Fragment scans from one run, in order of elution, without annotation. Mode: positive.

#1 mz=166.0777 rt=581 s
103.0425	9
120.0714	100
121.0748	11
124.0773	5
150.0537	3
166.0774	36

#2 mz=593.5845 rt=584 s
90.9651	3
309.3148	24
310.3005	100
311.3047	24
327.3274	41
328.3315	4
338.3372	4
593.5800	56

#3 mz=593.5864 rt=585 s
235.1098	4
265.0922	3
282.2686	5
283.2173	3
309.2784	4
309.3140	57
310.3020	100
311.3058	28
312.3094	4
327.3260	66
328.3297	15
409.0072	5
590.3851	4
590.5472	4
591.5374	3
593.5817	94

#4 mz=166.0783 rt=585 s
92.9687	4
103.0426	7
104.0444	4
120.0723	100
121.0748	15
124.0780	4
131.0383	5
149.0527	6
166.0766	17

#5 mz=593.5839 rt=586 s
184.8730	4
255.1519	4
282.2772	4
309.3207	28
310.2478	4
310.3025	100
311.3087	15
327.3324	21
328.3292	12
410.1076	3
436.7201	3
534.2109	4
548.2347	3
549.1365	3
590.5364	11
591.4869	4
593.5880	51

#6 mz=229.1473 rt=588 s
92.9706	11
116.9447	7
118.9553	7
119.9605	6
132.0949	15
162.9897	10
165.1390	6
188.8999	13
189.1060	10
190.8921	15
201.1174	13
229.1448	100

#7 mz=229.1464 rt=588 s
86.0380	7
90.9695	10
92.0378	8
116.0646	12
116.9421	7
132.0916	6
136.9731	5
153.0463	8
162.9910	12
163.9560	7
181.9630	10
204.0161	8
210.0905	6
229.1478	100

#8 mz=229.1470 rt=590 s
118.9566	9
123.0297	7
131.0478	7
142.9817	6
145.9592	9
156.0493	5
162.9890	4
163.9566	4
167.0552	5
170.0584	8
173.9589	12
183.1467	5
193.9806	5
229.1492	100

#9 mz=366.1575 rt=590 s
106.0416	7
110.0651	8
119.0422	7
136.0663	36
151.0998	8
162.9901	9
178.1274	10
179.1277	7
189.0977	8
203.0966	100
207.1090	7
212.1328	7
223.0885	8
223.1449	14
229.1526	6
233.1222	17
251.1443	8
261.1066	7
262.0905	7
270.1040	9
285.7851	6
289.1310	10
301.1982	6
366.1594	15

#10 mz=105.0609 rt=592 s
77.0267	1
79.0442	4
81.0213	2
103.0447	10
105.0606	100

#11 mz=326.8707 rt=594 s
85.0174	7
90.9676	100
99.0384	10
124.0040	7
128.0977	8
129.0603	9
134.0913	7
144.0728	12
156.0705	5
169.0890	7
186.1027	5
190.8757	6
213.0837	12
261.8613	4
262.8814	4
264.1132	6
267.0729	11
279.9060	6
303.8174	7
310.1277	20
324.1805	6
325.1575	6
325.2070	9

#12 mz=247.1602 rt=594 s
80.0412	5
84.0675	8
86.0865	8
104.0403	8
116.0616	18
124.0787	100
148.0698	10
165.1053	4
178.0673	8
186.1240	6
188.0161	4
189.1083	7
235.1165	10
243.9051	5
247.1590	5

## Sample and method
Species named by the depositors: Homo sapiens
Acquired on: maXis
Run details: strain: Bacteroides sp. 3 1 19; material: culture supernatant; extract: SPE, 100% methanol elution; method: C18 reverse phase, positive ESI, maXis Impact HD; setting: aerobic; medium: tryptic soy broth
Dataset: HMP cultures full set
Tags: bacteria, cultures, gut
